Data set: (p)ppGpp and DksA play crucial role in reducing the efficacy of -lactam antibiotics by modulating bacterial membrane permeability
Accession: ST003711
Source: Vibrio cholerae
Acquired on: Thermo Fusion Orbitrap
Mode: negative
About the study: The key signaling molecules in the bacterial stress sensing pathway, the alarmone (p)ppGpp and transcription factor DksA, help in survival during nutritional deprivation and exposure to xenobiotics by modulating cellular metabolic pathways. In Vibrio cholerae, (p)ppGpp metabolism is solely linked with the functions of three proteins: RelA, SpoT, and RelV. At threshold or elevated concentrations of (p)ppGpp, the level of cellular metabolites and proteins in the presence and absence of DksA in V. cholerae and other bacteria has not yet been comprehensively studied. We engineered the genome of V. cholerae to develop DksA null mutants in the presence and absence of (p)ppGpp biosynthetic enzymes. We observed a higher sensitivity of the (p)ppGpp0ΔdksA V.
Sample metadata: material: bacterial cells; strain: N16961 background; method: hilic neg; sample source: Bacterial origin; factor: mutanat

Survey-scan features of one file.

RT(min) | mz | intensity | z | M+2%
1.91 | 429.651 | 1.0e4 | - | -
1.91 | 696.998 | 8.5e3 | - | -
1.91 | 909.344 | 8.5e3 | - | -
1.91 | 916.513 | 7.9e3 | - | -
1.91 | 168.067 | 7.5e3 | - | -
1.94 | 678.331 | 2.7e4 | - | -
1.94 | 702.309 | 1.5e4 | - | -
1.94 | 819.008 | 1.3e4 | - | -
1.94 | 846.979 | 1.2e4 | - | -
1.94 | 339.948 | 9.8e3 | - | -
1.94 | 986.991 | 8.6e3 | - | -
1.97 | 944.013 | 5.2e4 | - | -
1.97 | 553.326 | 2.7e4 | - | -
1.97 | 942.515 | 2.5e4 | - | -
1.97 | 731.335 | 2.5e4 | - | -
1.97 | 802.671 | 2.5e4 | - | -
1.97 | 927.011 | 2.0e4 | - | -
1.97 | 764.007 | 1.8e4 | - | -
1.97 | 661.995 | 1.8e4 | - | -
1.97 | 928.343 | 1.7e4 | - | -
1.97 | 891.010 | 1.7e4 | - | -
1.97 | 931.262 | 1.6e4 | - | -
1.97 | 945.761 | 1.4e4 | - | -
1.97 | 835.677 | 1.0e4 | - | -
1.97 | 929.264 | 9.6e3 | - | -
1.97 | 473.454 | 9.1e3 | - | -
1.97 | 506.633 | 8.8e3 | - | -
2.00 | 843.652 | 1.7e4 | - | -
2.00 | 749.002 | 1.5e4 | - | -
2.00 | 932.759 | 1.2e4 | - | -
2.00 | 925.014 | 1.2e4 | - | -
2.00 | 604.332 | 1.2e4 | - | -
2.00 | 980.348 | 1.0e4 | - | -
2.00 | 621.999 | 1.0e4 | - | -
2.00 | 987.657 | 9.3e3 | - | -
2.03 | 835.344 | 5.8e4 | - | -
2.03 | 478.294 | 3.5e4 | - | -
2.03 | 834.013 | 3.2e4 | - | -
2.03 | 444.656 | 3.1e4 | - | -
2.03 | 840.503 | 2.4e4 | - | -
2.03 | 640.999 | 2.3e4 | - | -
2.03 | 926.345 | 2.3e4 | - | -
2.03 | 445.988 | 2.3e4 | - | -
2.03 | 675.003 | 2.2e4 | - | -
2.03 | 604.998 | 2.2e4 | - | -
2.03 | 983.343 | 2.1e4 | - | -
2.03 | 463.655 | 2.1e4 | - | -
2.03 | 803.337 | 2.0e4 | - | -
2.03 | 838.256 | 1.8e4 | 2 | -
2.03 | 694.335 | 1.7e4 | - | -
2.03 | 461.658 | 1.7e4 | - | -
2.03 | 947.508 | 1.6e4 | 2 | -
2.03 | 819.673 | 1.6e4 | - | -
2.03 | 728.672 | 1.6e4 | - | -
2.03 | 643.662 | 1.5e4 | - | -
2.03 | 800.009 | 1.4e4 | - | -
2.03 | 843.239 | 1.4e4 | - | -
2.03 | 821.670 | 1.4e4 | - | -
2.03 | 878.258 | 1.3e4 | - | -
2.03 | 483.320 | 1.3e4 | - | -
2.03 | 876.669 | 1.2e4 | - | -
2.03 | 876.261 | 1.2e4 | - | -
2.03 | 946.676 | 1.2e4 | - | -
2.03 | 514.661 | 1.2e4 | - | -
2.03 | 949.247 | 1.2e4 | - | -
2.03 | 942.682 | 1.1e4 | - | -
2.03 | 625.994 | 1.0e4 | - | -
2.03 | 505.302 | 9.7e3 | - | -
2.03 | 674.337 | 9.0e3 | - | -
2.06 | 460.993 | 5.7e4 | - | -
2.06 | 303.980 | 5.6e4 | - | -
2.06 | 354.986 | 5.2e4 | - | -
2.06 | 497.659 | 4.5e4 | - | -
2.06 | 980.680 | 4.4e4 | - | -
2.06 | 840.670 | 3.7e4 | - | -
2.06 | 783.672 | 3.7e4 | - | -
2.06 | 677.000 | 3.7e4 | - | -
2.06 | 766.004 | 3.5e4 | - | -
2.06 | 481.323 | 3.5e4 | - | -
2.06 | 978.018 | 3.3e4 | - | -
2.06 | 246.982 | 3.3e4 | - | -
2.06 | 302.981 | 3.2e4 | - | -
2.06 | 765.338 | 3.0e4 | - | -
2.06 | 551.994 | 3.0e4 | - | -
2.06 | 479.992 | 2.9e4 | - | -
2.06 | 357.982 | 2.9e4 | - | -
2.06 | 874.674 | 2.8e4 | - | -
2.06 | 551.328 | 2.8e4 | - | -
2.06 | 801.340 | 2.7e4 | - | -
2.06 | 730.668 | 2.7e4 | - | -
2.06 | 299.986 | 2.6e4 | - | -
2.06 | 516.659 | 2.6e4 | 3 | -
2.06 | 488.493 | 2.4e4 | - | -
2.06 | 500.988 | 2.4e4 | - | -
2.06 | 657.335 | 2.3e4 | - | -
2.06 | 275.481 | 2.2e4 | - | -
2.06 | 381.488 | 2.0e4 | - | -
2.06 | 871.345 | 2.0e4 | - | -
2.06 | 464.321 | 1.9e4 | - | -
2.06 | 305.977 | 1.8e4 | - | -
2.06 | 679.662 | 1.7e4 | - | -
2.06 | 587.995 | 1.7e4 | - | -
2.06 | 482.654 | 1.6e4 | - | -
2.06 | 929.008 | 1.6e4 | - | -
2.06 | 930.763 | 1.5e4 | - | -
2.06 | 570.994 | 1.5e4 | - | -
2.06 | 889.512 | 1.4e4 | - | -
2.06 | 274.483 | 1.3e4 | - | -
2.06 | 941.517 | 1.3e4 | - | -
2.06 | 568.996 | 1.3e4 | - | -
2.06 | 976.686 | 1.3e4 | - | -
2.06 | 623.331 | 1.3e4 | - | -
2.06 | 589.326 | 1.2e4 | - | -
2.06 | 946.260 | 1.2e4 | - | -
2.06 | 799.343 | 1.1e4 | - | -
2.06 | 380.489 | 1.1e4 | - | -
2.06 | 662.660 | 1.0e4 | - | -
2.06 | 622.665 | 9.9e3 | - | -
2.06 | 893.007 | 9.2e3 | - | -
2.06 | 406.991 | 8.4e3 | - | -
2.06 | 880.318 | 8.0e3 | - | -
2.06 | 585.998 | 7.6e3 | - | -
2.09 | 783.006 | 4.1e4 | - | -
2.09 | 659.332 | 3.5e4 | - | -
2.09 | 730.003 | 3.2e4 | 1 | 90
2.09 | 697.996 | 2.6e4 | - | -
2.09 | 641.664 | 2.3e4 | - | -
2.09 | 384.483 | 2.2e4 | - | -
2.09 | 427.654 | 2.0e4 | - | -
2.09 | 605.663 | 1.9e4 | - | -
2.09 | 891.509 | 1.7e4 | - | -
2.09 | 698.662 | 1.7e4 | - | -
2.09 | 479.326 | 1.7e4 | - | -
2.09 | 623.996 | 1.7e4 | - | -
2.09 | 836.258 | 1.4e4 | 2 | -
2.09 | 428.985 | 1.3e4 | - | -
2.09 | 703.641 | 1.3e4 | - | -
2.09 | 730.503 | 1.2e4 | 2 | -
2.09 | 607.660 | 1.2e4 | - | -
2.09 | 929.764 | 1.1e4 | - | -
2.09 | 549.997 | 1.1e4 | - | -
2.09 | 850.759 | 1.0e4 | - | -
2.09 | 340.946 | 8.7e3 | - | -
2.12 | 944.512 | 4.5e4 | - | -
2.12 | 785.003 | 3.9e4 | 1 | 39
2.12 | 659.998 | 3.8e4 | - | -
2.12 | 480.657 | 2.9e4 | - | -
2.12 | 517.324 | 2.9e4 | - | -
2.12 | 481.989 | 2.7e4 | - | -
2.12 | 661.329 | 2.4e4 | - | -
2.12 | 491.488 | 2.0e4 | - | -
2.12 | 748.337 | 1.8e4 | - | -
2.12 | 513.996 | 1.7e4 | - | -
2.12 | 732.666 | 1.6e4 | - | -
2.12 | 544.491 | 1.6e4 | - | -
2.12 | 820.339 | 1.5e4 | - | -
2.12 | 518.656 | 1.5e4 | - | -
2.12 | 586.664 | 1.4e4 | - | -
2.12 | 543.493 | 1.2e4 | - | -
2.12 | 569.995 | 1.2e4 | - | -
2.12 | 691.339 | 1.1e4 | - | -
2.12 | 733.331 | 1.0e4 | - | -
2.12 | 981.013 | 9.5e3 | - | -
2.15 | 717.472 | 5.3e4 | 1 | -
2.15 | 766.670 | 3.7e4 | - | -
2.15 | 982.011 | 3.6e4 | - | -
2.15 | 677.665 | 3.4e4 | - | -
2.15 | 872.011 | 2.5e4 | - | -
2.15 | 782.340 | 2.4e4 | - | -
2.15 | 693.472 | 2.3e4 | - | -
2.15 | 639.667 | 1.8e4 | - | -
2.15 | 365.247 | 1.7e4 | - | -
2.15 | 642.995 | 1.5e4 | - | -
2.15 | 943.348 | 1.4e4 | - | -
2.15 | 352.989 | 1.3e4 | - | -
2.15 | 769.332 | 1.3e4 | - | -
2.15 | 408.655 | 1.2e4 | - | -
2.15 | 410.652 | 1.0e4 | - | -
2.15 | 598.493 | 9.4e3 | - | -
2.15 | 424.247 | 9.0e3 | - | -
2.18 | 96.987 | 5.6e4 | - | -
2.18 | 836.509 | 5.2e4 | - | -
2.18 | 979.349 | 4.5e4 | - | -
2.18 | 500.322 | 4.3e4 | - | -
2.18 | 331.480 | 4.1e4 | - | -
2.18 | 692.670 | 3.9e4 | - | -
2.18 | 978.683 | 3.7e4 | - | -
2.18 | 943.014 | 3.4e4 | 2 | -
2.18 | 872.676 | 3.2e4 | - | -
2.18 | 676.334 | 3.0e4 | - | -
2.18 | 767.335 | 2.9e4 | - | -
2.18 | 658.001 | 2.9e4 | - | -
2.18 | 838.340 | 2.8e4 | - | -
2.18 | 490.490 | 2.7e4 | - | -
2.18 | 785.669 | 2.7e4 | - | -
2.18 | 802.005 | 2.7e4 | - | -
2.18 | 640.333 | 2.5e4 | - | -
2.18 | 437.486 | 2.4e4 | - | -
2.18 | 942.016 | 2.2e4 | - | -
2.18 | 768.001 | 2.2e4 | - | -
2.18 | 501.654 | 2.2e4 | - | -
2.18 | 332.479 | 2.1e4 | - | -
2.18 | 300.984 | 2.0e4 | - | -
2.18 | 216.906 | 2.0e4 | - | -
2.18 | 446.653 | 1.9e4 | - | -
2.18 | 515.327 | 1.9e4 | - | -
2.18 | 931.761 | 1.8e4 | 2 | -
2.18 | 426.323 | 1.8e4 | - | -
2.18 | 553.991 | 1.8e4 | - | -
2.18 | 781.675 | 1.8e4 | - | -
2.18 | 927.677 | 1.7e4 | - | -
2.18 | 554.656 | 1.7e4 | - | -
2.18 | 800.674 | 1.7e4 | - | -
2.18 | 768.667 | 1.5e4 | - | -
2.18 | 443.990 | 1.5e4 | - | -
2.18 | 487.494 | 1.5e4 | - | -
2.18 | 492.487 | 1.5e4 | - | -
2.18 | 747.670 | 1.5e4 | - | -
2.18 | 804.002 | 1.5e4 | - | -
2.18 | 890.011 | 1.4e4 | 2 | -
2.18 | 413.980 | 1.3e4 | - | -
2.18 | 944.263 | 1.2e4 | 2 | -
2.18 | 945.345 | 1.2e4 | - | -
2.18 | 749.667 | 1.1e4 | - | -
2.18 | 656.669 | 1.1e4 | - | -
2.18 | 876.759 | 1.0e4 | - | -
2.18 | 919.010 | 9.4e3 | - | -
2.21 | 106.923 | 5.8e4 | - | -
2.21 | 356.983 | 5.7e4 | - | -
2.21 | 248.979 | 5.7e4 | - | -
2.21 | 108.920 | 5.6e4 | - | -
2.21 | 945.012 | 5.3e4 | 2 | -
2.21 | 515.993 | 5.1e4 | - | -
2.21 | 407.989 | 5.1e4 | - | -
2.21 | 218.941 | 4.4e4 | - | -
2.21 | 355.985 | 4.4e4 | - | -
2.21 | 980.014 | 4.2e4 | - | -
2.21 | 327.486 | 4.1e4 | - | -
2.21 | 658.666 | 4.1e4 | - | -
2.21 | 981.346 | 4.0e4 | - | -
2.21 | 517.990 | 4.0e4 | 1 | 30
2.21 | 835.510 | 3.7e4 | - | -
2.21 | 250.977 | 3.4e4 | - | -
2.21 | 982.678 | 3.4e4 | - | -
2.21 | 489.491 | 3.2e4 | - | -
2.21 | 91.967 | 3.2e4 | - | -
2.21 | 408.988 | 3.1e4 | 3 | -
2.21 | 461.991 | 3.1e4 | - | -
2.21 | 383.485 | 3.0e4 | - | -
2.21 | 436.488 | 3.0e4 | - | -
2.21 | 834.679 | 3.0e4 | 3 | -
2.21 | 873.342 | 3.0e4 | - | -
2.21 | 660.663 | 3.0e4 | - | -
2.21 | 496.994 | 3.0e4 | - | -
2.21 | 220.938 | 2.9e4 | - | -
2.21 | 552.660 | 2.8e4 | - | -
2.21 | 874.007 | 2.8e4 | - | -
2.21 | 435.489 | 2.8e4 | - | -
2.21 | 382.486 | 2.8e4 | - | -
2.21 | 199.970 | 2.6e4 | - | -
2.21 | 358.980 | 2.5e4 | - | -
2.21 | 642.330 | 2.2e4 | - | -
2.21 | 445.322 | 2.2e4 | - | -
2.21 | 977.352 | 2.2e4 | - | -
2.21 | 675.668 | 2.1e4 | - | -
2.21 | 466.984 | 2.1e4 | - | -
2.21 | 892.009 | 2.1e4 | - | -
2.21 | 692.005 | 2.0e4 | - | -
2.21 | 588.661 | 2.0e4 | - | -
2.21 | 875.339 | 1.9e4 | - | -
2.21 | 428.320 | 1.9e4 | - | -
2.21 | 438.485 | 1.9e4 | - | -
2.21 | 146.967 | 1.9e4 | - | -
2.21 | 836.343 | 1.8e4 | - | -
2.21 | 110.917 | 1.8e4 | - | -
2.21 | 606.995 | 1.8e4 | - | -
2.21 | 925.680 | 1.8e4 | - | -
2.21 | 784.005 | 1.7e4 | 3 | -
2.21 | 550.663 | 1.7e4 | - | -
2.21 | 127.017 | 1.6e4 | - | -
2.21 | 870.680 | 1.5e4 | - | -
2.21 | 984.008 | 1.5e4 | - | -
2.21 | 877.759 | 1.4e4 | - | -
2.21 | 252.974 | 1.4e4 | - | -
2.21 | 291.210 | 1.4e4 | - | -
2.21 | 839.753 | 1.4e4 | - | -
2.21 | 405.992 | 1.4e4 | - | -
2.21 | 821.005 | 1.3e4 | - | -
2.21 | 319.241 | 1.3e4 | - | -
2.21 | 818.342 | 1.3e4 | - | -
2.21 | 385.482 | 1.3e4 | - | -
2.21 | 304.978 | 1.3e4 | - | -
2.21 | 728.006 | 1.3e4 | - | -
2.21 | 458.996 | 1.2e4 | - | -
2.21 | 326.487 | 1.1e4 | - | -
2.21 | 596.496 | 9.3e3 | - | -
2.21 | 840.743 | 9.1e3 | - | -
2.21 | 918.010 | 8.7e3 | - | -
2.21 | 502.319 | 8.6e3 | - | -
2.24 | 729.337 | 2.5e4 | - | -
2.24 | 496.328 | 2.1e4 | - | -
2.24 | 276.480 | 1.9e4 | - | -
2.24 | 434.491 | 1.9e4 | - | -
2.24 | 426.988 | 1.8e4 | - | -
2.24 | 876.005 | 1.6e4 | - | -
2.24 | 587.329 | 1.5e4 | - | -
2.24 | 763.341 | 1.1e4 | - | -
2.24 | 787.666 | 9.3e3 | - | -
2.27 | 159.066 | 2.6e4 | - | -
2.27 | 842.240 | 1.5e4 | - | -
2.27 | 201.113 | 1.5e4 | - | -
2.27 | 506.633 | 8.0e3 | - | -
2.30 | 131.035 | 5.6e4 | - | -
2.30 | 115.040 | 5.2e4 | - | -
2.30 | 88.004 | 4.7e4 | - | -
2.30 | 98.025 | 4.1e4 | - | -
2.30 | 158.082 | 3.5e4 | - | -
2.30 | 129.019 | 3.2e4 | - | -
2.30 | 173.082 | 2.7e4 | - | -
2.30 | 112.999 | 1.9e4 | - | -
2.30 | 124.991 | 1.0e4 | - | -
2.30 | 172.098 | 9.0e3 | - | -
2.33 | 144.870 | 4.8e4 | - | -
2.33 | 146.867 | 4.7e4 | - | -
2.33 | 293.180 | 3.9e4 | - | -
2.33 | 130.889 | 3.9e4 | - | -
2.33 | 451.171 | 2.7e4 | - | -
2.33 | 144.066 | 2.6e4 | - | -
2.33 | 149.061 | 2.1e4 | - | -
2.33 | 100.004 | 1.7e4 | - | -
2.33 | 148.864 | 1.6e4 | - | -
2.33 | 282.252 | 1.4e4 | - | -
2.33 | 134.865 | 1.3e4 | - | -
2.33 | 112.040 | 1.2e4 | - | -
2.33 | 216.051 | 1.1e4 | - | -
2.33 | 213.186 | 1.0e4 | - | -
2.33 | 202.960 | 9.3e3 | - | -
2.33 | 157.050 | 8.5e3 | - | -
2.36 | 220.971 | 5.8e4 | - | -
2.36 | 158.939 | 4.5e4 | - | -
2.36 | 128.892 | 4.1e4 | - | -
2.36 | 71.014 | 3.0e4 | - | -
2.36 | 190.018 | 2.6e4 | - | -
2.36 | 199.072 | 1.7e4 | - | -
2.36 | 160.844 | 1.5e4 | - | -
2.36 | 168.832 | 1.4e4 | - | -
2.36 | 171.043 | 1.2e4 | - | -
2.36 | 132.886 | 1.2e4 | - | -
2.36 | 185.082 | 1.1e4 | - | -
2.36 | 225.186 | 1.1e4 | - | -
2.36 | 192.959 | 9.4e3 | - | -
2.36 | 114.894 | 9.1e3 | - | -
2.36 | 169.087 | 6.4e3 | - | -
2.39 | 143.071 | 4.0e4 | - | -
2.39 | 166.835 | 3.8e4 | - | -
2.39 | 170.024 | 3.8e4 | - | -
2.39 | 222.968 | 2.6e4 | - | -
2.39 | 78.035 | 2.5e4 | - | -
2.39 | 166.837 | 2.3e4 | - | -
2.39 | 136.028 | 2.2e4 | - | -
2.39 | 292.071 | 2.1e4 | - | -
2.39 | 137.892 | 1.9e4 | - | -
2.39 | 158.847 | 1.6e4 | - | -
2.39 | 82.954 | 1.5e4 | - | -
2.39 | 161.842 | 1.5e4 | - | -
2.39 | 131.071 | 1.4e4 | - | -
2.39 | 123.021 | 1.4e4 | - | -
2.39 | 329.153 | 1.4e4 | - | -
2.39 | 159.103 | 1.0e4 | - | -
2.39 | 186.077 | 1.0e4 | - | -
2.39 | 238.049 | 7.9e3 | - | -
2.39 | 188.056 | 7.5e3 | - | -
2.42 | 135.895 | 5.4e4 | - | -
2.42 | 151.061 | 3.0e4 | - | -
2.42 | 166.860 | 2.8e4 | - | -
2.42 | 132.900 | 2.6e4 | - | -
2.42 | 240.065 | 2.6e4 | - | -
2.42 | 186.829 | 2.4e4 | - | -
2.42 | 181.027 | 2.2e4 | - | -
2.42 | 99.045 | 1.4e4 | - | -
2.42 | 172.021 | 1.4e4 | - | -
2.42 | 184.062 | 1.1e4 | - | -
2.42 | 199.134 | 1.0e4 | - | -
2.42 | 128.999 | 9.8e3 | - | -
2.42 | 287.055 | 7.3e3 | - | -
2.44 | 260.762 | 5.5e4 | - | -
2.44 | 330.700 | 5.3e4 | - | -
2.44 | 420.251 | 5.2e4 | 1 | -
2.44 | 199.805 | 4.4e4 | - | -
2.44 | 473.218 | 3.9e4 | - | -
2.44 | 336.692 | 3.4e4 | - | -
2.44 | 482.559 | 3.3e4 | - | -
2.44 | 168.858 | 2.0e4 | - | -
2.44 | 185.118 | 1.6e4 | - | -
2.44 | 437.241 | 1.6e4 | - | -
2.44 | 118.918 | 1.5e4 | - | -
2.44 | 478.565 | 1.5e4 | - | -
2.44 | 306.894 | 1.4e4 | - | -
2.44 | 232.119 | 1.3e4 | - | -
2.44 | 127.015 | 1.1e4 | - | -
